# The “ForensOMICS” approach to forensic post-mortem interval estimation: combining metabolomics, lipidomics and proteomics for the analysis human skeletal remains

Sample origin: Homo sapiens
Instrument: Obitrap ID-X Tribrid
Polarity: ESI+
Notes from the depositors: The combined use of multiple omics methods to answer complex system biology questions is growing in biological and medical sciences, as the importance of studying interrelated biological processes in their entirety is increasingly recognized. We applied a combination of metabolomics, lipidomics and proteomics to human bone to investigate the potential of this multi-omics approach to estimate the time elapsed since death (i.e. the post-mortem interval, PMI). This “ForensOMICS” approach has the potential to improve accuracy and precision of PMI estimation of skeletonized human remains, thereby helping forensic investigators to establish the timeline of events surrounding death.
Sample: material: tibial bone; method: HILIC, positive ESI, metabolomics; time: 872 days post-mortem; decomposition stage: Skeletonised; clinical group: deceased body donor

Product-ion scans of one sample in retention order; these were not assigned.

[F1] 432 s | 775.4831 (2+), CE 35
(133.085, 100)
(147.352, 50)
(147.362, 50)
(173.457, 46)
(177.111, 45)
(981.919, 40)
(221.137, 39)
(147.344, 33)
(1012.651, 32)
(335.484, 31)
(1543.006, 31)
(147.371, 31)
(971.597, 30)
(203.249, 27)

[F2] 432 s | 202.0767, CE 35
(202.077, 100)
(54.021, 3)
(168.810, 3)
(64.037, 3)
(158.022, 2)

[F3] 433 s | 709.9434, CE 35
(89.060, 100)
(133.086, 54)
(87.044, 26)
(496.268, 22)
(376.058, 22)
(343.326, 21)
(464.732, 19)
(463.226, 18)
(534.676, 18)

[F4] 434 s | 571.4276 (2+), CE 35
(133.085, 100)
(173.462, 56)
(147.360, 39)
(177.111, 35)
(147.350, 32)
(147.380, 27)
(147.370, 27)
(283.174, 26)
(207.270, 21)
(137.935, 19)
(134.874, 19)
(147.388, 19)
(210.351, 19)
(189.069, 19)

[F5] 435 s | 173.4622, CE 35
(114.091, 100)
(71.983, 47)
(75.098, 44)
(86.059, 43)
(88.011, 41)
(144.891, 39)
(87.930, 36)

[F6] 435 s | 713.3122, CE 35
(136.076, 100)
(532.242, 18)
(447.226, 17)
(223.108, 16)
(475.221, 12)
(429.216, 12)
(457.211, 11)
(312.156, 8)
(197.129, 8)
(402.168, 6)
(239.103, 6)
(205.098, 5)
(91.054, 5)
(489.200, 5)

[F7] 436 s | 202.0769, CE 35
(202.077, 100)
(177.008, 3)
(146.059, 3)
(161.162, 3)

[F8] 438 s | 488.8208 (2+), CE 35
(147.353, 100)
(173.460, 100)
(147.362, 55)
(875.319, 48)
(147.381, 47)
(147.372, 46)
(147.325, 44)
(350.700, 44)
(917.786, 43)
(637.417, 42)
(298.967, 42)
(821.746, 41)
(172.819, 39)
(378.033, 39)

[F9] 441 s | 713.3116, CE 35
(136.076, 100)
(89.060, 21)
(532.241, 19)
(447.224, 18)
(457.207, 16)
(133.086, 16)
(429.215, 15)
(223.107, 13)
(475.221, 13)
(197.129, 10)
(109.934, 8)
(308.125, 8)
(142.085, 8)
(502.266, 8)

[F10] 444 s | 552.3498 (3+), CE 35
(147.360, 100)
(177.112, 93)
(137.078, 78)
(173.460, 67)
(535.455, 65)
(136.075, 61)
(147.352, 56)
(730.963, 54)
(147.369, 53)
(615.370, 48)
(1483.826, 47)
(618.383, 44)
(147.342, 44)
(434.172, 43)

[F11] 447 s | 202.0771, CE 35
(202.077, 100)
(64.946, 3)
(117.933, 3)
(85.096, 3)

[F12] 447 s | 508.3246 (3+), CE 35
(173.460, 100)
(147.361, 92)
(133.086, 81)
(147.353, 78)
(221.137, 69)
(1515.678, 57)
(491.430, 56)
(147.343, 54)
(590.742, 54)
(784.471, 50)
(412.558, 48)
(187.579, 48)
(1134.799, 48)
(147.371, 44)

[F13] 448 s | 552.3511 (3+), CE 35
(147.353, 100)
(535.455, 90)
(147.362, 78)
(173.463, 77)
(147.371, 76)
(147.335, 62)
(177.112, 58)
(531.484, 55)
(637.184, 53)
(597.223, 52)
(168.846, 49)
(441.006, 48)
(447.047, 47)
(368.419, 46)

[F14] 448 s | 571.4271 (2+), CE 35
(133.085, 100)
(173.463, 53)
(147.358, 51)
(177.112, 50)
(147.350, 41)
(173.456, 33)
(147.368, 31)
(147.340, 28)
(371.935, 28)
(257.276, 28)
(315.749, 27)
(350.428, 27)
(315.338, 26)
(147.379, 25)

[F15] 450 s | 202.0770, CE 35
(202.077, 100)
(102.091, 4)
(107.900, 4)
(169.112, 3)
(107.024, 3)

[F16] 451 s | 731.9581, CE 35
(89.060, 100)
(133.086, 47)
(87.044, 33)
(541.369, 21)
(558.749, 19)
(340.974, 19)
(482.173, 18)
(172.894, 18)
(302.038, 18)
(546.362, 17)
(560.685, 17)
(114.854, 17)
(87.041, 15)
(88.077, 15)

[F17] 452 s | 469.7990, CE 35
(89.059, 100)
(70.065, 93)
(87.043, 87)
(305.920, 75)
(195.040, 70)
(425.801, 68)
(208.840, 65)
(210.124, 62)
(143.116, 61)
(85.008, 58)
(71.884, 55)

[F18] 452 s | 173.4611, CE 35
(113.070, 100)
(114.054, 78)
(86.060, 73)
(128.081, 56)
(139.029, 36)
(72.961, 32)
(65.024, 30)

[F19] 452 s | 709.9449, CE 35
(89.060, 100)
(133.086, 54)
(177.112, 20)
(496.271, 18)
(87.044, 16)
(664.461, 15)
(155.099, 14)
(202.942, 11)
(231.276, 10)

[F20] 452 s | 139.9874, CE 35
(116.971, 100)
(57.934, 97)
(87.653, 14)
(131.915, 14)
(70.312, 14)
(102.559, 14)
(86.304, 13)
(86.199, 12)

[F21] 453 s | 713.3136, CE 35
(136.076, 100)
(137.080, 33)
(533.245, 19)
(532.242, 16)
(89.060, 14)
(223.107, 14)
(430.218, 12)
(402.167, 11)
(133.086, 10)
(403.173, 9)
(429.216, 8)
(137.074, 8)
(225.124, 7)
(220.832, 7)

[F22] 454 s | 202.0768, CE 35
(202.077, 100)
(102.091, 3)
(113.991, 3)
(126.895, 3)
(98.060, 3)
(75.100, 3)

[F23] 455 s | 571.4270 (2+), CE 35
(173.460, 100)
(133.085, 25)
(1060.545, 12)
(617.871, 11)
(755.927, 11)
(177.112, 10)
(477.961, 10)
(805.476, 10)
(753.723, 10)
(326.054, 10)
(505.104, 9)
(643.561, 9)
(237.814, 9)
(154.042, 8)

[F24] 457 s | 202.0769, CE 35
(202.077, 100)
(65.080, 3)
(65.054, 3)
(93.062, 3)
(159.067, 3)
(189.815, 3)

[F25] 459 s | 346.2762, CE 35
(93.036, 100)
(75.026, 80)
(304.230, 67)
(117.073, 59)
(295.924, 33)
(305.998, 28)

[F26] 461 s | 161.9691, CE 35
(103.101, 100)
(94.969, 92)
(79.000, 88)
(143.119, 88)

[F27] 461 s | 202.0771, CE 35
(202.077, 100)
(156.138, 9)
(195.062, 4)
(176.962, 4)
(59.944, 3)
(62.894, 3)

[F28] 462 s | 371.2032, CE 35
(89.059, 100)
(371.200, 88)
(256.272, 77)
(105.076, 75)
(94.027, 74)
(148.866, 74)
(70.065, 69)
(75.953, 65)
(305.915, 64)
(94.992, 63)
(61.980, 60)

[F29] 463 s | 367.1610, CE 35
(70.065, 100)
(296.123, 29)
(314.276, 27)
(358.952, 27)
(98.855, 25)

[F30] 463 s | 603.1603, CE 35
(573.151, 100)
(246.008, 52)
(349.035, 20)
(205.116, 12)
(297.052, 10)
(534.702, 10)
(264.018, 9)
(306.107, 8)

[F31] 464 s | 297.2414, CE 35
(129.102, 100)
(93.069, 50)
(183.137, 41)
(195.032, 40)
(70.065, 39)
(123.116, 37)
(117.918, 33)
(67.054, 33)
(130.122, 32)
(282.349, 32)

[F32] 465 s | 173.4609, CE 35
(113.070, 100)
(136.941, 72)
(86.060, 68)
(165.191, 62)

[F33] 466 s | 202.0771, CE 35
(202.077, 100)
(173.459, 9)
(147.362, 8)
(147.353, 8)
(147.371, 6)
(147.342, 6)
(147.380, 4)
(134.266, 4)
(147.334, 4)
(105.741, 4)
(84.283, 4)
(120.802, 3)
(57.461, 3)
(137.745, 3)

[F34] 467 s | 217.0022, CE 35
(143.002, 100)
(159.981, 42)
(82.030, 35)
(132.012, 31)
(65.890, 30)
(83.049, 30)
(149.985, 30)

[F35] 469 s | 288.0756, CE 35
(72.080, 100)
(98.983, 43)
(242.020, 43)
(86.096, 42)
(71.086, 33)

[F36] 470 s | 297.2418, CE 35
(81.069, 100)
(129.102, 97)
(95.085, 85)
(67.054, 77)
(81.037, 66)
(70.065, 65)
(147.920, 63)
(254.859, 61)
(140.072, 60)

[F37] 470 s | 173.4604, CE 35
(173.457, 100)
(173.464, 66)
(89.010, 62)
(74.204, 52)
(60.226, 49)
(93.407, 48)
(157.622, 46)
(94.683, 46)
(63.410, 45)
(55.537, 44)

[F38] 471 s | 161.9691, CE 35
(101.070, 100)
(58.065, 35)
(96.988, 25)
(91.876, 25)

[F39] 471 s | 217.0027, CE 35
(109.858, 100)
(111.002, 97)
(173.081, 95)

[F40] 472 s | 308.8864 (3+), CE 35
(173.458, 100)
(257.875, 47)
(213.219, 14)
(285.871, 14)
(280.890, 14)
(381.721, 13)
(678.194, 12)
(593.717, 12)
(222.721, 11)
(355.382, 11)
(173.572, 10)
(125.480, 10)
(142.000, 9)
(131.297, 8)

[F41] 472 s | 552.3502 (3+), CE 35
(177.111, 100)
(535.456, 91)
(199.124, 84)
(173.458, 71)
(1494.437, 60)
(757.006, 59)
(1547.078, 57)
(1229.351, 55)
(1212.859, 54)
(427.750, 49)
(233.163, 43)
(227.191, 43)
(184.558, 41)
(147.946, 38)

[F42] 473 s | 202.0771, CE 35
(202.077, 100)
(173.459, 14)
(102.091, 5)
(171.759, 4)
(129.191, 4)
(124.562, 3)
(62.459, 3)
(120.192, 3)
(129.775, 3)
(127.811, 3)
(112.461, 3)
(121.551, 3)

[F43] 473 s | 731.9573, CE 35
(89.060, 100)
(133.086, 49)
(87.044, 34)
(177.112, 29)
(97.097, 20)
(555.381, 20)
(83.938, 20)
(272.812, 19)
(317.729, 18)
(596.449, 18)
(402.962, 18)

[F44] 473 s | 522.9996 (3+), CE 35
(173.461, 100)
(177.112, 21)
(133.085, 20)
(555.438, 16)
(293.454, 16)
(629.303, 15)
(412.027, 13)
(350.875, 12)
(255.642, 12)
(207.961, 12)
(147.629, 11)
(146.093, 11)
(218.916, 11)
(153.751, 10)

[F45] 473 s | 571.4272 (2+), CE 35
(173.461, 100)
(133.085, 55)
(1085.782, 27)
(696.532, 24)
(678.239, 23)
(188.538, 22)
(950.928, 21)
(229.496, 20)
(217.635, 20)
(332.803, 20)
(252.201, 19)
(225.156, 18)
(254.287, 18)
(256.163, 16)

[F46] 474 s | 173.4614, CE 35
(173.459, 100)
(113.377, 34)
(53.482, 30)
(105.738, 30)
(168.436, 30)
(69.044, 29)
(125.266, 28)
(60.321, 28)
(52.937, 28)
(78.138, 26)
(51.527, 25)
(54.669, 25)

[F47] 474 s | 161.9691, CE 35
(143.919, 100)
(116.003, 84)
(61.949, 83)
(68.069, 74)

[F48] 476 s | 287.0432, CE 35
(86.060, 100)
(131.081, 84)
(82.105, 35)
(152.130, 31)
(112.890, 30)
(113.904, 29)

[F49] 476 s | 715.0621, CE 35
(285.048, 100)
(287.045, 94)
(179.041, 63)
(340.049, 40)
(177.044, 32)
(289.042, 30)
(283.051, 26)
(181.038, 21)
(338.051, 16)
(344.042, 10)
(409.120, 8)
(443.163, 8)
(123.950, 8)
(641.733, 8)

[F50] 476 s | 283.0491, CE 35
(89.059, 100)
(138.984, 40)
(133.085, 39)
(262.775, 39)
(205.164, 35)
(217.225, 34)
(79.040, 33)

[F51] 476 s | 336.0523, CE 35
(147.360, 100)
(173.459, 92)
(147.351, 70)
(147.370, 54)
(147.342, 51)
(147.332, 47)
(147.388, 40)
(147.380, 40)
(64.604, 39)
(84.164, 39)
(175.975, 38)
(236.277, 37)
(103.567, 37)
(76.295, 37)

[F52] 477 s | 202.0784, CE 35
(202.077, 100)
(58.056, 3)
(61.984, 3)
(105.014, 3)
(100.129, 3)

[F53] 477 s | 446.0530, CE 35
(421.379, 100)
(400.351, 97)
(350.790, 92)
(393.322, 91)
(81.940, 86)
(87.919, 82)
(113.987, 81)
(75.029, 78)

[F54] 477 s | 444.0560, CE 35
(411.211, 100)
(436.140, 88)
(146.847, 85)
(144.061, 85)
(223.072, 84)
(303.268, 83)
(246.028, 81)

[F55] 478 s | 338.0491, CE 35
(270.254, 100)
(312.894, 97)
(109.855, 96)
(164.995, 93)
(70.024, 89)
(139.120, 87)

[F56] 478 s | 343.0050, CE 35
(232.087, 100)
(72.964, 97)
(241.118, 93)
(70.883, 93)
(277.344, 89)
(242.901, 87)
(112.044, 83)
(103.142, 82)
(276.233, 81)

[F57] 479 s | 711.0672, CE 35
(179.041, 100)
(177.044, 96)
(89.060, 82)
(285.048, 67)
(283.051, 37)
(133.086, 36)
(340.048, 35)
(338.052, 34)
(87.044, 32)
(177.112, 30)
(94.980, 29)
(580.807, 27)
(240.237, 25)
(330.360, 23)

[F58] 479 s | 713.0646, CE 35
(285.048, 100)
(179.041, 58)
(287.044, 53)
(338.052, 52)
(177.044, 50)
(283.051, 45)
(679.810, 36)
(528.338, 32)
(191.787, 32)
(342.328, 31)
(83.007, 30)
(191.959, 29)
(94.044, 29)

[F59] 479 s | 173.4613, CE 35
(66.994, 100)
(125.890, 79)
(154.111, 78)
(51.015, 78)
(139.101, 76)
(116.048, 75)
(55.911, 72)

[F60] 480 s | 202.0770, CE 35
(202.077, 100)
(102.091, 5)
(102.868, 4)
(75.977, 3)
(89.075, 3)
(122.981, 3)
(108.096, 3)
(62.930, 3)

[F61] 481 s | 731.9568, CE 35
(89.060, 100)
(133.086, 65)
(177.112, 48)
(248.953, 34)
(326.693, 31)
(97.982, 29)
(442.952, 29)
(599.823, 27)
(205.027, 27)

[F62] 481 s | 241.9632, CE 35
(131.950, 100)
(150.924, 59)
(80.013, 53)
(235.161, 53)
(75.006, 47)

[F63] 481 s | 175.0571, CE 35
(92.903, 100)
(151.941, 92)
(133.929, 83)
(78.091, 67)
(144.979, 61)
(125.079, 60)

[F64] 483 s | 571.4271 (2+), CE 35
(173.456, 100)
(133.085, 65)
(173.466, 52)
(177.112, 46)
(474.599, 40)
(545.247, 38)
(1141.003, 36)
(350.524, 35)
(657.481, 34)
(1014.470, 33)
(576.811, 31)
(625.644, 30)
(115.321, 29)
(237.117, 28)

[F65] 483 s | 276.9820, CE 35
(157.049, 100)
(82.889, 37)
(105.847, 35)
(79.054, 34)
(248.988, 34)
(257.880, 34)
(95.031, 33)
(269.986, 31)
(175.806, 30)
(59.945, 30)
(243.865, 29)

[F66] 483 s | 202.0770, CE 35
(202.077, 100)
(102.091, 4)
(77.109, 4)
(87.936, 4)
(74.004, 3)
(57.992, 3)

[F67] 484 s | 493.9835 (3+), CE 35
(173.459, 100)
(133.085, 59)
(607.271, 46)
(455.626, 44)
(679.178, 43)
(399.346, 42)
(483.062, 42)
(1071.083, 41)
(1111.741, 40)
(410.763, 40)
(255.804, 40)
(408.752, 39)
(653.993, 39)
(131.292, 38)

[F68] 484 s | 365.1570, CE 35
(365.157, 100)
(68.055, 8)
(64.020, 8)
(177.186, 7)

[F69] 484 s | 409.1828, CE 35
(409.183, 100)
(334.734, 6)
(129.084, 6)
(115.890, 6)
(188.039, 6)
(72.941, 5)
(90.967, 5)
(118.958, 5)
(104.867, 5)

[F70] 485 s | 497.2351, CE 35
(497.235, 100)
(263.709, 4)
(227.074, 4)
(138.900, 4)

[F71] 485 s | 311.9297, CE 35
(187.199, 100)
(159.066, 86)
(75.035, 83)
(111.120, 76)

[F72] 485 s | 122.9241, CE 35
(81.044, 100)
(111.035, 47)
(69.880, 44)

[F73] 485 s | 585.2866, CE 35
(585.286, 100)
(246.789, 7)
(338.858, 7)
(92.020, 6)
(262.183, 6)
(112.896, 6)
(116.947, 6)

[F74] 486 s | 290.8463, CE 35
(122.924, 100)
(173.458, 6)

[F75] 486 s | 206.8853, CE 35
(122.924, 100)
(173.463, 36)
(143.699, 9)
(84.425, 9)
(80.188, 8)
(69.801, 8)
(78.753, 8)
(77.445, 8)
(70.455, 7)

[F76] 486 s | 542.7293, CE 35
(122.924, 100)
(206.885, 69)
(290.846, 40)

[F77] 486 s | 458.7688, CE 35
(122.924, 100)
(206.885, 49)
(290.846, 4)

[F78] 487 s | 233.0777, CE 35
(147.363, 100)
(173.457, 94)
(147.354, 84)
(147.373, 66)
(147.344, 64)
(147.383, 55)
(97.643, 54)
(107.490, 51)
(173.464, 50)
(173.179, 49)
(96.956, 49)
(113.376, 48)
(117.725, 45)
(156.762, 45)

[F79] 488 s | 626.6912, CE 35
(122.924, 100)
(290.846, 89)
(206.885, 81)
(89.059, 5)
(286.719, 4)
(454.679, 3)
(87.043, 3)

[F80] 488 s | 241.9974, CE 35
(241.997, 100)
(209.971, 29)
(109.847, 24)
(93.892, 24)
(136.035, 23)

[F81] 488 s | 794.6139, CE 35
(290.846, 100)
(206.885, 67)
(122.924, 59)
(458.769, 19)
(374.809, 10)
(540.722, 4)
(661.672, 4)
(674.267, 4)
(352.964, 3)
(313.310, 3)

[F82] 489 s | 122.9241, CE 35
(118.827, 100)
(112.342, 98)
(87.609, 96)
(107.287, 90)
(53.785, 87)

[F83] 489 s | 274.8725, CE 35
(122.924, 100)
(173.460, 88)
(140.495, 6)
(208.154, 6)
(57.318, 6)
(73.653, 5)
(119.184, 5)
(194.610, 5)
(77.857, 5)
(122.646, 5)
(87.966, 5)

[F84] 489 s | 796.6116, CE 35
(206.885, 100)
(122.924, 98)
(290.846, 93)
(292.844, 79)
(208.883, 28)
(460.768, 23)
(124.922, 20)
(458.769, 18)
(374.808, 11)
(376.807, 9)
(663.002, 8)
(325.961, 8)
(227.274, 7)
(198.090, 6)

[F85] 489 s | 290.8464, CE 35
(122.924, 100)

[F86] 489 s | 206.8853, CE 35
(122.924, 100)
(144.896, 4)
(118.021, 4)

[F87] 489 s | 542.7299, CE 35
(122.924, 100)
(206.885, 79)
(290.846, 49)

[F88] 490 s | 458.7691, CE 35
(122.924, 100)
(206.885, 50)
(290.846, 7)

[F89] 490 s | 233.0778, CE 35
(147.028, 100)
(53.081, 87)
(70.082, 75)
(77.094, 73)

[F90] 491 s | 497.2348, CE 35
(497.235, 100)
(104.911, 3)
(329.938, 3)
(202.813, 3)
(137.995, 3)
(87.092, 3)
(230.172, 3)

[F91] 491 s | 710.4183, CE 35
(710.425, 100)
(122.925, 81)
(290.848, 81)
(206.887, 62)
(406.710, 11)
(148.185, 11)
(89.930, 8)
(111.076, 8)
